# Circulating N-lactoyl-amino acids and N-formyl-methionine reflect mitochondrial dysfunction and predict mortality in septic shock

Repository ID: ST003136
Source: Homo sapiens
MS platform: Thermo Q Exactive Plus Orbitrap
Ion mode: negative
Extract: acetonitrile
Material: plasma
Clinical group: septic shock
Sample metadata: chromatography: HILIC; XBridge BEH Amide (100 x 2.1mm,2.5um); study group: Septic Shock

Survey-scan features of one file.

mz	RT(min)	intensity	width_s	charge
176.936	8.58	9.5e4	332	-
204.971	8.60	9.9e4	193	-
198.918	8.60	7.8e4	223	-
220.945	8.63	6.8e4	192	-
118.952	8.73	7.1e4	155	-
116.929	8.81	6.0e5	13	-
155.002	8.86	1.3e6	15	-
88.988	8.86	3.3e5	35	-
191.011	8.86	1.3e5	47	-
91.030	8.90	2.0e5	5	-
155.002	8.94	1.3e6	6	-
191.011	8.96	1.3e5	74	-
129.019	9.00	2.2e5	5	-
561.931	9.02	7.7e4	70	-
116.929	9.05	6.1e5	13	-
147.030	9.05	2.3e5	110	-
294.993	9.05	1.8e5	63	-
88.988	9.11	3.9e5	33	-
292.087	9.11	3.8e5	66	-
97.041	9.11	2.4e5	130	-
91.030	9.13	2.2e5	24	-
129.019	9.13	2.2e5	108	-
343.003	9.13	1.5e5	54	-
299.025	9.13	8.1e4	71	-
372.970	9.13	4.9e4	51	-
116.929	9.15	6.5e5	8	-
190.036	9.15	3.7e5	84	-
143.916	9.15	1.0e5	106	-
122.025	9.15	7.8e4	135	-
313.004	9.15	6.2e4	71	-
688.997	9.15	6.2e4	48	-
293.997	9.15	5.1e4	54	-
200.986	9.17	2.0e5	120	-
710.979	9.17	5.9e4	33	1
343.973	9.19	1.5e5	57	-
461.965	9.19	1.0e5	68	-
293.088	9.19	6.7e4	66	-
342.000	9.21	1.3e6	59	-
463.954	9.21	2.5e5	68	1
425.998	9.21	2.3e5	63	-
316.045	9.21	2.1e5	106	-
300.005	9.21	6.5e4	53	-
395.013	9.21	4.9e4	63	-
543.968	9.21	4.7e4	49	-
583.913	9.23	8.4e4	67	-
377.002	9.23	7.1e4	71	-
191.108	9.23	5.4e4	14	-
112.040	9.25	9.4e4	172	-
508.001	9.25	7.8e4	70	-
248.023	9.28	5.7e4	79	-
567.939	9.28	4.7e4	63	-
74.025	9.30	6.8e4	6	-
485.936	9.32	1.0e5	66	-
273.891	9.32	7.2e4	76	-
105.047	9.32	5.6e4	193	-
465.991	9.34	6.0e4	61	-
116.929	9.49	8.1e5	19	-
191.012	9.53	1.0e5	62	-
73.030	9.55	5.3e5	276	-
91.030	9.59	2.1e5	20	-
89.025	9.68	1.2e6	165	-
174.947	9.68	6.7e5	96	-
92.035	9.70	7.6e5	310	-
116.929	9.72	9.6e5	14	-
91.030	9.74	1.9e5	6	-
74.025	9.79	7.7e4	28	-
200.955	9.85	6.0e4	214	-
198.983	9.85	5.9e4	257	-
178.973	9.92	7.2e5	281	-
74.025	9.96	7.6e4	127	-
116.929	9.98	1.0e6	18	-
91.030	10.00	2.0e5	28	-
174.947	10.11	6.5e5	53	-
282.958	10.11	2.2e5	245	-
246.981	10.13	1.7e5	222	-
380.935	10.13	5.9e4	239	-
298.932	10.15	1.6e5	243	-
78.959	10.24	6.6e5	71	-
116.929	10.32	1.0e6	53	-
263.013	10.39	9.1e4	239	-
262.955	10.41	8.6e4	215	-
260.976	10.45	2.7e5	269	-
91.030	10.45	1.8e5	12	-
364.961	10.45	9.0e4	238	-
191.011	10.45	5.6e4	56	-
360.935	10.50	4.6e4	197	-
91.030	10.61	1.9e5	13	-
328.984	10.76	5.9e4	159	-
91.030	10.80	1.7e5	17	-
344.005	10.98	5.0e4	203	-
305.023	11.00	7.2e4	306	-
278.932	11.02	6.8e4	253	-
191.011	11.02	5.9e4	21	-
116.929	11.06	1.2e6	9	-
223.020	11.08	1.6e5	379	1
256.950	11.11	7.6e4	275	-
117.019	11.15	7.3e4	100	-
122.025	11.15	6.0e4	18	-
89.025	11.24	1.2e6	13	-
155.002	11.26	1.3e6	23	-
122.025	11.26	6.1e4	5	-
116.929	11.30	1.2e6	18	-
191.011	11.34	6.6e4	36	-
91.030	11.39	1.5e5	49	-
122.025	11.43	5.9e4	5	-
89.025	11.52	1.2e6	34	-
191.012	11.60	6.1e4	40	-
174.947	11.65	7.4e5	116	-
78.959	11.82	5.3e5	67	-
254.913	11.82	6.2e4	270	-
246.950	11.91	8.7e4	234	-
350.861	11.93	5.8e4	241	-
276.895	11.93	5.6e4	209	-
312.891	11.95	8.8e4	121	-
89.025	12.04	1.2e6	18	-
234.914	12.04	1.7e5	132	-
191.011	12.17	6.3e4	46	-
91.030	12.25	1.2e5	13	-
191.013	12.25	4.7e4	12	-
89.025	12.28	1.2e6	12	-
330.902	12.30	9.0e4	124	-
191.012	12.34	6.7e4	63	-
89.025	12.36	1.2e6	38	-
252.924	12.36	3.0e5	132	-
116.929	12.41	1.3e6	33	-
105.047	12.43	5.6e4	141	-
91.030	12.45	1.2e5	14	-
91.030	12.67	1.2e5	5	-
116.929	12.93	1.1e6	38	-
78.959	12.93	3.4e5	63	-
89.025	13.17	1.1e6	16	-
91.030	13.22	1.1e5	10	-
91.030	13.39	1.2e5	10	-
273.891	13.54	1.3e5	75	-
174.947	13.63	5.5e5	70	-
236.971	13.63	4.6e4	105	-
255.881	13.63	4.5e4	89	-
116.929	13.65	1.1e6	10	-
91.030	13.67	1.3e5	14	-
234.976	13.89	1.7e5	139	-
116.929	14.00	1.1e6	22	-
364.889	14.00	5.6e4	107	-
105.047	14.02	4.7e4	64	-
89.025	14.05	1.1e6	68	-
92.035	14.05	7.1e5	74	-
293.176	14.11	4.0e5	10	1
467.141	14.11	6.7e4	9	1
220.971	14.18	1.4e5	112	-
91.030	14.20	3.7e5	8	-
265.148	14.20	1.6e5	4	-
325.184	14.22	2.0e5	5	1
311.169	14.22	1.8e5	5	-
227.202	14.22	1.3e5	5	-
241.217	14.22	8.5e4	4	-
106.041	14.24	1.7e5	19	-
120.057	14.24	1.1e5	18	-
281.249	14.24	9.1e4	6	-
339.200	14.24	7.5e4	6	-
116.025	14.24	7.3e4	12	-
269.249	14.24	4.8e4	5	-
283.264	14.26	1.2e6	6	1
173.957	14.26	7.6e5	87	-
227.005	14.26	6.8e5	91	1
352.213	14.26	1.3e5	6	-
130.041	14.26	1.2e5	10	-
144.057	14.26	7.8e4	14	-
132.057	14.26	7.4e4	12	-
235.121	14.26	5.9e4	6	-
222.968	14.26	5.6e4	104	-
142.041	14.29	9.0e4	10	-
122.025	14.29	7.4e4	176	-
292.192	14.29	5.5e4	5	-
244.961	14.31	1.5e5	79	-
196.903	14.33	1.1e5	248	-
229.002	14.33	5.3e4	51	-
232.979	14.37	1.1e6	136	-
304.928	14.37	1.8e5	70	-
167.983	14.37	1.2e5	77	-
233.978	14.37	1.0e5	131	1
336.964	14.37	7.6e4	49	-
74.025	14.37	7.5e4	148	-
164.012	14.37	4.4e4	45	-
166.984	14.39	1.2e6	83	-
391.289	14.39	1.0e5	8	1
228.005	14.39	6.4e4	83	-
168.981	14.42	8.1e4	70	-
173.957	14.44	8.7e5	10	-
292.946	14.44	2.9e5	116	-
328.984	14.46	4.9e4	31	-
156.944	14.48	9.1e4	77	-
262.955	14.48	6.9e4	60	-
181.009	14.52	3.7e5	56	-
246.981	14.52	1.6e5	53	-
226.951	14.52	6.0e4	70	-
234.922	14.54	1.0e5	94	-
329.031	14.57	6.1e4	45	-
174.962	14.59	1.4e5	111	-
172.950	14.61	7.2e4	67	-
233.924	14.65	1.5e5	102	-
256.961	14.67	2.0e5	58	-
